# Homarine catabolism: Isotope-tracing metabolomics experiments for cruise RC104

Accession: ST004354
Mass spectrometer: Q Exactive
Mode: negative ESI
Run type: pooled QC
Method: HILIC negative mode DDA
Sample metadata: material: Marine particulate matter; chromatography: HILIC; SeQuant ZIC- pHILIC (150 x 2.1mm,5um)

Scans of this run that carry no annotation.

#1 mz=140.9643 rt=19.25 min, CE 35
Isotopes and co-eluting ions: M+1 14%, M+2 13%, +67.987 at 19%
Product m/z | Abund
---: | ---:
74.993 | 100
63.961 | 4
140.964 | 2
114.009 | 2
99.055 | 1

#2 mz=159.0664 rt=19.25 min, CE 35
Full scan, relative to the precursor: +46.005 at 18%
Product m/z | Abund
---: | ---:
78.918 | 100
106.040 | 92
74.993 | 82
159.067 | 72
132.056 | 70
65.013 | 57
118.040 | 31
119.048 | 17
76.990 | 15
91.029 | 13
93.053 | 13
116.024 | 9
89.013 | 8
90.970 | 8
90.009 | 8
133.040 | 8
140.964 | 6
135.982 | 6
132.019 | 5
65.997 | 5
115.075 | 4
67.029 | 4
133.051 | 4
66.008 | 4
144.043 | 4
92.966 | 4
151.037 | 4
117.045 | 3

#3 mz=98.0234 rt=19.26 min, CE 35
Product m/z | Abund
---: | ---:
98.023 | 100
70.028 | 3
79.962 | 2
96.087 | 2
66.009 | 2

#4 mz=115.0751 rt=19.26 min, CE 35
Product m/z | Abund
---: | ---:
115.075 | 100
74.993 | 43
73.039 | 26
71.049 | 16
71.013 | 7
97.028 | 6
89.013 | 6
89.893 | 5
83.068 | 4
96.065 | 4
83.034 | 4

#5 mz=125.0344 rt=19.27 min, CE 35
Product m/z | Abund
---: | ---:
67.029 | 100
125.034 | 91
65.997 | 65
68.013 | 36
73.098 | 32
53.930 | 24
70.020 | 23
58.029 | 22
56.912 | 22

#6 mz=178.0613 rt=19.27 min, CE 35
Product m/z | Abund
---: | ---:
178.061 | 100
151.050 | 68
61.987 | 63
136.050 | 62
151.062 | 57
82.040 | 53
109.039 | 53
81.045 | 50
74.993 | 42
121.039 | 41
65.997 | 40
119.024 | 39
63.900 | 35
137.941 | 30

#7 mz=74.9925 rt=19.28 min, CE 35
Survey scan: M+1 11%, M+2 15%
Product m/z | Abund
---: | ---:
74.993 | 100

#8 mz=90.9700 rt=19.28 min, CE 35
Product m/z | Abund
---: | ---:
90.970 | 100
74.990 | 9
50.002 | 6
64.018 | 1
59.966 | 1
68.984 | 1

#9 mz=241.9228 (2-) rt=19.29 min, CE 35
Product m/z | Abund
---: | ---:
228.933 | 100
241.923 | 90
74.993 | 79
215.943 | 45
217.373 | 43
229.434 | 31
202.954 | 19
228.944 | 17
250.939 | 15
330.914 | 13
379.278 | 12
156.055 | 12
75.993 | 12
193.948 | 11
175.974 | 11
75.947 | 11
127.129 | 10
329.939 | 10
69.515 | 10
237.938 | 10
60.271 | 9
135.943 | 9
336.902 | 9
317.815 | 9
423.248 | 9
147.895 | 9
79.353 | 9
190.620 | 9

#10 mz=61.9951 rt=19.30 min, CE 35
Product m/z | Abund
---: | ---:
61.987 | 100
61.995 | 43
60.992 | 1

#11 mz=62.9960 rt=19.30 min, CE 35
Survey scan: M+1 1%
Product m/z | Abund
---: | ---:
62.996 | 100
60.992 | 1

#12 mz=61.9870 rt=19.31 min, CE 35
Product m/z | Abund
---: | ---:
61.987 | 100
61.995 | 44
60.992 | 1

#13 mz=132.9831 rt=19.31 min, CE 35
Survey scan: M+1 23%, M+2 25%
Product m/z | Abund
---: | ---:
132.983 | 100
74.992 | 8
93.000 | 2
65.013 | 2
106.040 | 2
91.029 | 2

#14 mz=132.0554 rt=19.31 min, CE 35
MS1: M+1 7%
Product m/z | Abund
---: | ---:
91.029 | 100
132.056 | 75
67.029 | 65
105.045 | 29
81.044 | 19
65.013 | 13
74.992 | 12
64.018 | 6
77.013 | 4
93.000 | 3
58.029 | 3
50.002 | 3
106.040 | 2
86.918 | 2
90.115 | 2

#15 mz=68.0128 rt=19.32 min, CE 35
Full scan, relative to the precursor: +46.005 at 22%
Product m/z | Abund
---: | ---:
68.013 | 100
50.002 | 40
65.997 | 4

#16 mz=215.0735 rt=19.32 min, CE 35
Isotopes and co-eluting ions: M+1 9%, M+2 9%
Product m/z | Abund
---: | ---:
215.073 | 100
66.965 | 25
148.961 | 21
149.115 | 12
65.957 | 11
147.100 | 8
174.940 | 5
144.008 | 5
144.000 | 5
192.951 | 4
93.053 | 4
142.996 | 4
138.038 | 3
74.993 | 3
132.983 | 3
159.011 | 3
188.953 | 2
92.049 | 2
139.042 | 2
171.019 | 2
158.007 | 2
64.969 | 1
94.037 | 1
93.033 | 1
192.972 | 1
149.962 | 1
173.047 | 1
65.013 | 1

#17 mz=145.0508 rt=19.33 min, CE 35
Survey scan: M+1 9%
Product m/z | Abund
---: | ---:
118.040 | 100
145.051 | 40
77.013 | 12
65.013 | 10
64.018 | 5
101.059 | 4
105.032 | 4
50.002 | 3
60.043 | 3
52.910 | 3
120.922 | 3
75.909 | 3

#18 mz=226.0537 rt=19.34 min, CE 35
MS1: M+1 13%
Product m/z | Abund
---: | ---:
156.012 | 100
57.033 | 92
226.054 | 62
141.000 | 30
92.049 | 9
63.961 | 4
74.993 | 4
93.033 | 4
199.062 | 2
212.944 | 2
132.826 | 2
172.841 | 2
187.856 | 2
76.990 | 2
65.013 | 2
88.023 | 2

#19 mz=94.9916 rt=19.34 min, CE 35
Product m/z | Abund
---: | ---:
76.969 | 100
94.992 | 41
68.013 | 2
78.918 | 1

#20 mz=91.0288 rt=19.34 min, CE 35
Product m/z | Abund
---: | ---:
91.029 | 100
74.989 | 46
50.002 | 25
64.018 | 4
59.966 | 4
51.061 | 3

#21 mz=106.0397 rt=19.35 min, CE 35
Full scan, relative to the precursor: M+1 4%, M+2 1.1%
Product m/z | Abund
---: | ---:
106.040 | 100
65.013 | 14
64.018 | 10
104.022 | 1

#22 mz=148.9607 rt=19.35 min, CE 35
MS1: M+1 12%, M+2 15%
Product m/z | Abund
---: | ---:
148.961 | 100
74.993 | 59
106.040 | 3
122.035 | 1
90.970 | 1
75.993 | 1
65.013 | 1
65.997 | 1
107.024 | 1
122.024 | 1

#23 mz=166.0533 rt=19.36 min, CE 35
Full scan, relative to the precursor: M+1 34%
Product m/z | Abund
---: | ---:
166.054 | 100
79.956 | 49
124.051 | 10
82.040 | 6
81.045 | 6
97.039 | 5
80.964 | 4
139.051 | 2
74.993 | 2
109.039 | 2
65.013 | 2
58.029 | 2
124.087 | 2
90.008 | 2
82.029 | 2
123.055 | 2
66.080 | 2
68.013 | 2
150.008 | 2
136.051 | 1

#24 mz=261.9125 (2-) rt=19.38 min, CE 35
Product m/z | Abund
---: | ---:
257.928 | 100
261.913 | 67
258.429 | 34
270.918 | 34
218.476 | 27
74.993 | 25
244.939 | 24
235.933 | 21
222.943 | 18
224.942 | 17
60.992 | 12
236.434 | 11
271.418 | 11
428.885 | 11
231.949 | 11
279.924 | 8
280.424 | 8
203.925 | 8
72.710 | 7
215.937 | 6
79.441 | 6
66.776 | 6
87.501 | 6
232.450 | 6
79.472 | 6
227.224 | 6
167.868 | 6
147.939 | 6

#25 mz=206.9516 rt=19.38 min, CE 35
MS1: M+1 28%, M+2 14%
Product m/z | Abund
---: | ---:
206.952 | 100
132.983 | 6
74.992 | 1
188.941 | 1

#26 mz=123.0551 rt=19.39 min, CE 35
Product m/z | Abund
---: | ---:
123.055 | 100
81.045 | 82
82.029 | 22
58.029 | 16
64.018 | 14
65.013 | 12
60.992 | 9
95.012 | 8
96.044 | 7
82.040 | 7
66.009 | 6
68.013 | 5
50.971 | 5
110.984 | 5
58.023 | 4
66.987 | 4

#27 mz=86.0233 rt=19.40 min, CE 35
Product m/z | Abund
---: | ---:
86.023 | 100
66.735 | 6
79.503 | 6
69.626 | 6
79.967 | 6
63.136 | 6
77.488 | 5
55.034 | 5

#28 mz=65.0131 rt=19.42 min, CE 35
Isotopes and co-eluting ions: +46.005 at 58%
Product m/z | Abund
---: | ---:
65.013 | 100
64.005 | 2

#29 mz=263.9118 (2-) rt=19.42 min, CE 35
Product m/z | Abund
---: | ---:
237.932 | 100
250.923 | 92
224.942 | 90
215.937 | 62
259.926 | 56
250.909 | 48
263.912 | 42
238.433 | 41
237.920 | 35
225.443 | 31
259.428 | 31
250.412 | 26
228.927 | 22
281.920 | 22
251.422 | 21
202.947 | 20
260.427 | 19
74.993 | 18
272.917 | 17
224.954 | 16
246.937 | 14
224.931 | 14
246.438 | 13
223.034 | 10
216.437 | 10
50.428 | 9
373.684 | 9
166.054 | 9

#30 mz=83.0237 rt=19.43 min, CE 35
Product m/z | Abund
---: | ---:
83.024 | 100
65.013 | 2
68.000 | 1

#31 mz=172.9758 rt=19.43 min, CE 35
Product m/z | Abund
---: | ---:
131.081 | 100
132.983 | 75
172.976 | 65
74.993 | 37
154.959 | 17
90.970 | 12
132.056 | 8
146.035 | 7
154.947 | 5
65.013 | 5
91.029 | 4
119.024 | 3
156.077 | 3
133.984 | 3
146.071 | 3
106.040 | 2
81.045 | 2
131.035 | 2
105.045 | 2
67.029 | 2
114.055 | 2
130.040 | 1

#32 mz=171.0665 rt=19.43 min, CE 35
Product m/z | Abund
---: | ---:
131.081 | 100
132.983 | 75
74.993 | 39
154.959 | 14
90.970 | 10
132.056 | 8
133.984 | 8
154.947 | 6
146.035 | 5
65.013 | 4
119.024 | 4
156.077 | 3
146.071 | 3
106.040 | 3
91.029 | 3
67.029 | 2
81.044 | 2
131.035 | 2
130.040 | 2
75.993 | 1
105.044 | 1

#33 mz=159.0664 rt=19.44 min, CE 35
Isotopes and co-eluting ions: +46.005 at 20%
Product m/z | Abund
---: | ---:
78.918 | 100
106.040 | 82
74.993 | 79
159.067 | 62
132.056 | 43
65.013 | 40
118.040 | 26
76.990 | 18
93.053 | 18
119.048 | 16
91.029 | 15
90.970 | 8
132.983 | 7
140.964 | 7
116.024 | 7
115.075 | 7
135.981 | 7
144.043 | 6
92.966 | 5
77.013 | 5
64.018 | 4
89.013 | 4
90.008 | 4
132.019 | 4
97.065 | 4
65.997 | 4
90.034 | 4
66.008 | 3

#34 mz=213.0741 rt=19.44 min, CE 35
Product m/z | Abund
---: | ---:
213.078 | 100
64.969 | 19
149.115 | 12
63.961 | 10
147.100 | 7
142.004 | 5
141.000 | 4
93.053 | 4
92.049 | 3
136.043 | 3
157.015 | 2
137.046 | 2
65.968 | 2
156.011 | 2
148.112 | 1
66.965 | 1
146.097 | 1

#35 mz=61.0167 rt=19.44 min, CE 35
Product m/z | Abund
---: | ---:
60.992 | 100

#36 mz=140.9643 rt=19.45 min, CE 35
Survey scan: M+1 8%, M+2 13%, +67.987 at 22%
Product m/z | Abund
---: | ---:
74.993 | 100
63.961 | 6
99.055 | 2
75.993 | 2
140.964 | 2
114.008 | 2

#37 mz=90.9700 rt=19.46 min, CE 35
Product m/z | Abund
---: | ---:
90.970 | 100
74.989 | 10
50.002 | 5
59.966 | 1
70.013 | 1

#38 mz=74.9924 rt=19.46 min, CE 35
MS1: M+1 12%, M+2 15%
Product m/z | Abund
---: | ---:
74.993 | 100

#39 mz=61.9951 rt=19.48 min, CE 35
Product m/z | Abund
---: | ---:
61.987 | 100
61.995 | 44
60.992 | 1

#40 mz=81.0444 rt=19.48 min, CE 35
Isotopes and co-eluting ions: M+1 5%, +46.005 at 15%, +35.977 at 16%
Product m/z | Abund
---: | ---:
81.045 | 100
65.013 | 20
64.018 | 4
78.958 | 1
73.962 | 1
62.040 | 1

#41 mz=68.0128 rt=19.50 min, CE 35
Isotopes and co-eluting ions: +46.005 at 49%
Product m/z | Abund
---: | ---:
68.013 | 100
50.002 | 40
65.997 | 3

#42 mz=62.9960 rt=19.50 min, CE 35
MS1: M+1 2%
Product m/z | Abund
---: | ---:
62.996 | 100

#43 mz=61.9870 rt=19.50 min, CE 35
Product m/z | Abund
---: | ---:
61.987 | 100
61.995 | 45
60.992 | 1

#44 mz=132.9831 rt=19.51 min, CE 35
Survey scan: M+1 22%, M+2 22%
Product m/z | Abund
---: | ---:
132.983 | 100
74.993 | 9
93.000 | 3
106.040 | 2
91.029 | 2
65.013 | 2
92.024 | 1
114.973 | 1
92.032 | 1
82.040 | 1

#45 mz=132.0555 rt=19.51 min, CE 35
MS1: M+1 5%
Product m/z | Abund
---: | ---:
91.029 | 100
132.056 | 87
67.029 | 60
105.045 | 32
81.045 | 18
74.992 | 15
65.013 | 13
64.018 | 4
93.000 | 4
58.028 | 4
50.002 | 3
90.016 | 3
106.040 | 2
89.862 | 2
94.022 | 2
118.008 | 2

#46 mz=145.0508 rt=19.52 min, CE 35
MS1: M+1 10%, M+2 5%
Product m/z | Abund
---: | ---:
118.040 | 100
145.051 | 43
65.013 | 10
64.018 | 9
77.013 | 9
100.925 | 4

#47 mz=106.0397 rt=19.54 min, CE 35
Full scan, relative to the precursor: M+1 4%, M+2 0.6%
Product m/z | Abund
---: | ---:
106.040 | 100
65.013 | 16
64.018 | 11
79.029 | 1

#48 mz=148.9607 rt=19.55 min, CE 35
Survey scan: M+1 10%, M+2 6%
Product m/z | Abund
---: | ---:
148.961 | 100
74.993 | 57
106.040 | 2
75.993 | 1
90.970 | 1
122.035 | 1
65.997 | 1
121.051 | 1
122.024 | 1

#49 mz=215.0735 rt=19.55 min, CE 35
Product m/z | Abund
---: | ---:
215.073 | 100
66.965 | 22
148.961 | 21
149.115 | 12
65.957 | 11
147.100 | 9
174.940 | 6
144.000 | 5
144.008 | 5
142.996 | 4
93.053 | 4
192.951 | 3
132.983 | 3
138.039 | 3
74.992 | 3
92.049 | 2
188.954 | 2
159.011 | 2
158.007 | 2
139.042 | 1
192.971 | 1
171.019 | 1
172.003 | 1
120.055 | 1
81.952 | 1
133.039 | 1
188.082 | 1
65.013 | 1

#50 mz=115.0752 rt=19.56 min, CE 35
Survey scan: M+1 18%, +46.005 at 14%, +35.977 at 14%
Product m/z | Abund
---: | ---:
115.075 | 100
74.993 | 49
73.039 | 31
71.049 | 16
71.013 | 12
89.013 | 4
75.896 | 4

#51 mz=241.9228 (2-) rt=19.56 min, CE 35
Product m/z | Abund
---: | ---:
241.923 | 100
228.933 | 91
74.993 | 80
229.434 | 40
215.943 | 32
202.954 | 25
216.444 | 23
175.974 | 17
250.441 | 13
250.940 | 13
228.944 | 13
237.937 | 11
76.990 | 11
228.905 | 11
407.170 | 10
330.914 | 10
254.898 | 10
356.893 | 9
51.794 | 9
348.176 | 9
203.454 | 8
184.467 | 8
288.708 | 8
226.892 | 8
59.648 | 8
263.730 | 8
250.335 | 8
59.270 | 8
